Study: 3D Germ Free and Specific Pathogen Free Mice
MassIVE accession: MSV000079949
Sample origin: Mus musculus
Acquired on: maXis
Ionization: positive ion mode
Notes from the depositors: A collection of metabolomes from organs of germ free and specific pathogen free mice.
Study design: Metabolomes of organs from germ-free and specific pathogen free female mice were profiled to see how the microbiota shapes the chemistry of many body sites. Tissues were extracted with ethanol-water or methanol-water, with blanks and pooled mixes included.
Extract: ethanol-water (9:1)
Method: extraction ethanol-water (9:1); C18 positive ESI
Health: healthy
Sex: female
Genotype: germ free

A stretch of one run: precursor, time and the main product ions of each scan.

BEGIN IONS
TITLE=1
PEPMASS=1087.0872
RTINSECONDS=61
120.0791 4
166.0862 12
166.1144 4
188.0652 5
226.0273 5
265.0766 5
291.0472 4
628.9140 5
654.9360 4
732.7406 5
808.0083 4
921.6002 4
922.0096 100
922.1736 11
923.0123 20
924.0068 4
929.8014 4
991.0096 4
END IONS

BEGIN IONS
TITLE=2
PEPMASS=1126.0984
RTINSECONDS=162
53.0668 5
95.9984 6
118.0641 7
188.0707 78
189.0742 11
193.2280 5
203.0967 6
205.0960 100
205.1586 7
206.0992 23
207.1022 6
368.1524 7
690.1900 5
782.5200 8
835.0028 6
898.0132 6
922.0139 24
923.0045 7
END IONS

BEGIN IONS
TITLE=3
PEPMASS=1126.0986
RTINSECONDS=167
118.0642 3
144.0498 3
146.0600 10
159.0954 4
187.8201 3
188.0711 59
189.0750 12
204.0851 3
205.0969 100
206.1002 16
207.1022 5
715.1024 3
782.0920 4
895.9595 3
918.1162 3
922.0076 21
923.0085 10
984.5067 3
END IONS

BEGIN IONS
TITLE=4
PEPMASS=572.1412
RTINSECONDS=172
95.0231 13
112.0527 18
129.1016 12
136.0606 33
152.0586 100
153.0547 13
187.9945 12
189.0671 14
200.1893 15
206.0965 14
244.1249 16
343.2732 13
381.1299 13
440.1075 14
472.2595 35
478.7095 14
546.9290 15
570.2172 13
END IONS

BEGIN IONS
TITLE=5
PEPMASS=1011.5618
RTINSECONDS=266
116.0724 6
272.1722 6
409.3818 7
460.2482 6
462.2654 14
463.2638 7
478.2620 10
480.2762 33
481.2855 9
482.2778 7
496.2709 100
496.3369 9
497.2740 25
498.2880 38
499.2870 16
516.3001 7
886.5391 8
1011.5580 8
END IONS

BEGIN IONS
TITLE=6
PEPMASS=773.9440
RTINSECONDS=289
185.1283 8
337.2520 13
338.2528 9
430.5059 8
462.2673 100
463.2697 58
464.2740 21
476.9362 8
480.2760 73
481.2828 20
498.2874 82
499.2884 26
500.2919 10
501.2852 8
516.2985 54
517.2969 17
538.2816 12
768.2880 10
END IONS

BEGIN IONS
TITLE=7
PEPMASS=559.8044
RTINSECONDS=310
126.0239 12
129.1175 12
187.1511 22
214.8224 13
282.2369 11
295.2508 13
463.2707 14
464.2813 100
465.2862 23
466.2809 11
482.2983 16
504.3091 15
522.3030 13
537.2423 12
539.2596 14
545.2753 12
557.2504 22
558.2738 16
END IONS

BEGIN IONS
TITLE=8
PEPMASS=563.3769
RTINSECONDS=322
85.0343 15
99.0826 15
105.0749 17
110.0701 28
131.0833 16
168.0521 19
209.1011 14
227.1797 18
261.1400 16
296.0918 14
344.1912 15
370.2114 19
464.2733 14
484.2932 21
499.3493 15
525.2706 15
560.3013 16
563.3751 100
END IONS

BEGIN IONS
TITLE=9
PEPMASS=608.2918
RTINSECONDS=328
115.8392 12
144.0903 12
155.1171 12
177.0043 13
182.1051 13
201.1298 13
215.1546 11
226.1171 11
242.9895 12
360.1033 11
411.1983 12
423.3555 11
502.1718 11
513.2349 11
531.1500 13
574.2247 11
590.2752 11
608.2909 100
END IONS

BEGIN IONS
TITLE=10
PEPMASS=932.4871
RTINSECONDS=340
115.0405 56
177.0415 56
181.0900 73
201.0804 49
228.1335 55
229.0922 50
310.1210 50
331.8823 61
339.1023 57
437.2808 50
484.3893 66
505.2639 55
536.2018 53
726.4702 50
786.4216 100
859.4431 55
885.1812 54
932.4814 64
END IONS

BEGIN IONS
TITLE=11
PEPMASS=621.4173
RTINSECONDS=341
83.0609 8
110.0680 15
131.0925 8
145.0225 9
187.1452 16
207.1081 10
214.1035 9
219.1474 8
234.0745 9
243.1354 9
259.1458 11
298.1375 8
368.1451 10
383.7621 9
395.2962 8
470.2190 9
489.2535 8
621.4197 100
END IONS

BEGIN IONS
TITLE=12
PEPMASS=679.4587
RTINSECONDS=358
89.0624 11
138.0769 13
143.1232 11
162.0558 10
166.0779 10
237.1132 12
249.1197 11
290.1055 10
343.0302 10
349.0985 9
351.9717 10
386.3428 10
417.2305 10
524.7055 9
538.3302 11
585.3052 10
666.2943 9
679.4604 100
END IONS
